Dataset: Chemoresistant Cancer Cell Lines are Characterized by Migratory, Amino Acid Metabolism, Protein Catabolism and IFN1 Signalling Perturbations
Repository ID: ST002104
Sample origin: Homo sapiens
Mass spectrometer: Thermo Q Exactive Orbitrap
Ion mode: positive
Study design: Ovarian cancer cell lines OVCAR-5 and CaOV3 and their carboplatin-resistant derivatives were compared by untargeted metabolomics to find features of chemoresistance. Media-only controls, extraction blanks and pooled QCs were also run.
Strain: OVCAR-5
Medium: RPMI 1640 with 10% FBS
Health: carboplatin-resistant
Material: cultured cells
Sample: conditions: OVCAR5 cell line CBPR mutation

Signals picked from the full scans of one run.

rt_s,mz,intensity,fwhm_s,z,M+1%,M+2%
509,137.0459,9.0e5,16,-,-,-
509,412.1564,8.8e5,8,-,-,-
509,219.1338,8.4e5,35,-,-,-
509,193.0444,8.0e5,14,-,-,-
509,293.1134,7.5e5,10,-,-,-
509,340.7386,6.8e5,29,-,-,-
510,148.0428,3.0e6,19,-,-,-
510,144.9727,2.9e6,21,-,-,-
510,181.0690,2.0e6,11,-,-,-
510,244.0977,1.9e6,16,-,-,-
510,150.1125,1.8e6,20,-,-,-
510,441.1523,5.9e5,8,-,-,-
510,251.0774,3.1e6,14,-,-,-
510,461.2101,1.9e6,9,-,-,-
510,324.0920,8.6e5,15,-,-,-
510,351.2504,8.5e5,12,-,-,-
510,227.1873,7.7e5,14,-,-,-
510,356.2794,7.2e5,91,-,-,-
510,198.0781,7.2e5,32,-,-,-
510,165.0582,6.3e5,24,-,-,-
511,594.2090,2.7e6,13,1,35,65
511,355.1356,1.7e6,6,-,-,-
511,186.1239,1.1e6,66,-,-,-
511,257.1132,1.1e6,16,-,-,-
513,184.0970,1.6e6,17,-,-,-
514,220.1403,1.5e6,17,-,-,-
514,239.1408,1.3e6,17,-,-,-
514,98.0238,7.9e5,22,-,-,-
515,441.2265,2.6e6,10,1,24,96
515,145.0052,1.9e6,9,-,-,-
515,433.2030,1.7e6,15,-,-,-
515,246.1141,1.4e6,17,-,-,-
515,466.2047,1.1e6,12,-,-,-
515,220.1601,9.9e5,5,-,-,-
515,135.0262,6.6e5,22,-,-,-
516,144.9626,2.8e6,5,-,-,-
516,353.0422,1.7e6,4,-,-,-
516,146.9603,1.4e6,6,-,-,-
516,353.1753,1.3e6,11,-,-,-
516,134.0092,1.0e6,5,-,-,-
516,212.0590,1.0e6,7,-,-,-
516,276.1259,6.0e5,8,-,-,-
517,311.1223,9.5e5,17,-,-,-
517,175.0538,7.6e5,14,-,-,-
517,223.0954,5.4e5,5,-,-,-
518,140.0378,9.2e5,11,-,-,-
518,180.0768,9.0e5,15,-,-,-
519,112.0506,2.3e6,15,-,-,-
519,91.0516,1.4e6,17,-,-,-
519,227.0849,1.2e6,21,-,-,-
519,158.1174,1.0e6,19,-,-,-
519,419.1952,6.1e5,9,-,-,-
520,314.0918,2.1e6,16,-,-,-
520,523.2227,1.4e6,20,-,-,-
520,480.8997,1.3e6,15,-,-,-
520,398.1740,9.4e5,15,-,-,-
520,114.0372,9.3e5,16,-,-,-
520,758.5658,6.1e5,7,-,-,-
520,371.0413,6.0e5,10,-,-,-
520,91.0548,3.3e6,16,-,-,-
520,335.1059,2.6e6,15,-,-,-
520,481.1748,2.3e6,13,-,-,-
520,415.0381,1.9e6,14,-,-,-
520,88.2781,1.3e6,14,-,-,-
520,331.1089,8.2e5,23,-,-,-
520,123.9550,7.7e5,9,-,-,-
520,550.1976,7.3e5,5,-,-,-
521,729.2066,1.7e6,18,1,35,-
521,353.0572,1.4e6,7,-,-,-
521,328.1389,1.2e6,24,-,-,-
521,472.3771,8.4e5,11,-,-,-
521,322.8275,7.7e5,11,-,-,-
521,322.8672,7.7e5,10,-,-,-
521,174.0584,7.5e5,20,-,-,-
522,145.0013,3.0e6,17,-,-,-
522,353.1893,1.6e6,9,-,-,-
522,146.9999,1.4e6,15,-,-,-
522,353.0305,1.3e6,6,-,-,-
522,767.1417,8.9e5,13,-,-,-
522,478.9012,8.5e5,15,-,-,-
522,212.1287,7.7e5,19,-,-,-
523,743.1805,9.5e5,17,-,-,-
524,456.1806,1.1e6,24,-,-,-
524,391.9666,9.6e5,22,-,-,-
525,389.9678,1.2e6,11,-,-,-
525,524.2244,5.7e5,7,-,-,-
526,303.0339,1.0e6,15,-,-,-
526,138.0663,9.8e5,15,-,-,-
526,222.0794,8.4e5,17,-,-,-
526,92.0584,5.8e5,7,-,-,-
527,134.1177,2.9e6,15,-,-,-
527,301.0355,2.6e6,15,-,-,-
527,212.0741,1.2e6,13,-,-,-
527,212.0788,7.9e5,11,-,-,-
527,370.7529,7.4e5,45,-,-,-
527,176.0917,6.9e5,38,-,-,-
527,136.0756,5.8e5,15,-,-,-
528,376.1011,2.2e6,55,-,-,-
529,391.0725,2.2e6,40,-,-,-
529,586.1859,1.4e6,14,-,-,-
529,593.6428,7.1e5,27,-,-,-
530,212.1162,1.2e6,40,-,-,-
530,374.7491,8.2e5,78,-,-,-
530,221.0921,7.9e5,10,-,-,-
530,215.1391,8.9e5,60,-,-,-
531,194.0846,1.6e6,39,-,-,-
531,587.1892,7.1e5,7,-,-,-
532,291.1266,2.6e6,15,-,-,-
532,371.1571,1.2e6,26,-,-,-
532,208.0637,7.2e5,15,-,-,-
532,172.1163,6.9e5,38,-,-,-
533,227.0639,8.9e5,13,-,-,-
533,146.1177,7.5e5,27,-,-,-
534,145.0053,3.0e6,15,-,-,-
534,146.9599,1.9e6,7,-,-,-
534,147.0038,1.3e6,18,-,-,-
534,397.0805,8.0e5,17,-,-,-
534,212.0606,7.7e5,13,-,-,-
534,235.8727,7.4e5,12,-,-,-
535,188.0555,2.1e6,13,-,-,-
535,238.9147,1.6e6,83,-,-,-
535,146.9962,1.1e6,19,-,-,-
537,146.9897,2.4e6,18,-,-,-
537,146.9926,2.0e6,88,-,-,-
537,332.1219,8.1e5,16,-,-,-
537,462.8505,7.2e5,22,-,-,-
537,353.0932,7.2e5,5,-,-,-
537,315.1586,5.6e5,15,-,-,-
538,298.1146,2.3e6,12,-,-,-
538,152.0568,8.5e5,12,-,-,-
538,413.2887,7.9e5,25,-,-,-
538,356.2789,7.2e5,55,-,-,-
538,114.0915,6.9e5,22,-,-,-
538,306.7440,5.7e5,5,-,-,-
538,265.8870,5.7e5,15,-,-,-
539,356.8177,8.6e5,15,-,-,-
539,591.6439,7.4e5,20,-,-,-
539,217.1071,6.0e5,14,-,-,-
539,88.0757,5.8e5,36,-,-,-
539,595.6384,5.6e5,5,-,-,-
539,196.0604,5.6e5,11,-,-,-
540,136.0620,3.2e6,15,-,-,-
540,86.0601,2.1e6,15,-,-,-
540,312.1054,1.8e6,14,-,-,-
540,90.0550,1.3e6,25,-,-,-
540,354.8196,5.6e5,5,-,-,-
540,172.0966,5.4e5,17,-,-,-
540,128.0708,1.7e6,23,-,-,-
540,328.0791,5.4e5,6,-,-,-
541,162.9846,2.0e6,53,-,-,-
541,233.9612,5.9e5,13,-,-,-
543,150.1125,2.8e6,17,-,-,-
543,267.8852,7.1e5,9,-,-,-
544,200.0920,1.5e6,38,-,-,-
544,212.8972,1.2e6,65,-,-,-
544,462.3501,1.2e6,42,-,-,-
544,142.0860,6.3e5,15,-,-,-
544,333.8115,5.6e5,8,-,-,-
544,237.0869,5.4e5,12,-,-,-
545,241.1546,2.4e6,18,-,-,-
545,215.0354,1.4e6,26,-,-,-
545,242.8805,1.3e6,22,-,-,-
545,235.8884,7.5e5,12,-,-,-
545,232.1906,5.5e5,9,-,-,-
546,210.8989,1.3e6,62,-,-,-
546,372.7513,1.3e6,28,-,-,-
546,446.8494,8.6e5,14,-,-,-
546,444.8517,8.0e5,10,-,-,-
546,274.0249,6.6e5,11,-,-,-
546,246.8761,6.2e5,21,-,-,-
547,164.9815,1.2e6,49,-,-,-
547,445.1650,1.2e6,18,-,-,-
547,139.0503,9.0e5,37,-,-,-
547,236.0728,7.8e5,25,-,-,-
547,233.8906,7.4e5,9,-,-,-
547,100.1122,5.6e5,9,-,-,-
547,405.8228,5.5e5,10,-,-,-
548,144.9613,3.4e6,5,-,-,-
548,419.0568,5.4e5,23,-,-,-
549,351.2505,1.3e6,20,-,-,-
549,146.9994,1.1e6,9,-,-,-
549,139.0425,8.6e5,9,-,-,-
549,166.9802,8.2e5,25,-,-,-
549,138.0550,7.9e5,7,-,-,-
549,357.9164,7.8e5,12,-,-,-
549,316.8905,6.0e5,9,-,-,-
550,145.0009,2.6e6,11,-,-,-
550,330.1236,1.3e6,22,-,-,-
550,128.9535,1.1e6,31,-,-,-
550,186.0763,9.1e5,12,-,-,-
550,146.9332,7.1e5,39,-,-,-
550,314.8923,6.9e5,16,-,-,-
550,249.1847,6.2e5,16,-,-,-
550,156.0656,5.8e5,21,-,-,-
550,213.1233,5.7e5,11,-,-,-
550,355.9181,1.1e6,13,-,-,-
550,215.0486,1.0e6,15,-,-,-
550,395.2151,8.1e5,12,-,-,-
550,229.1814,7.6e5,34,-,-,-
550,190.1077,6.4e5,42,-,-,-
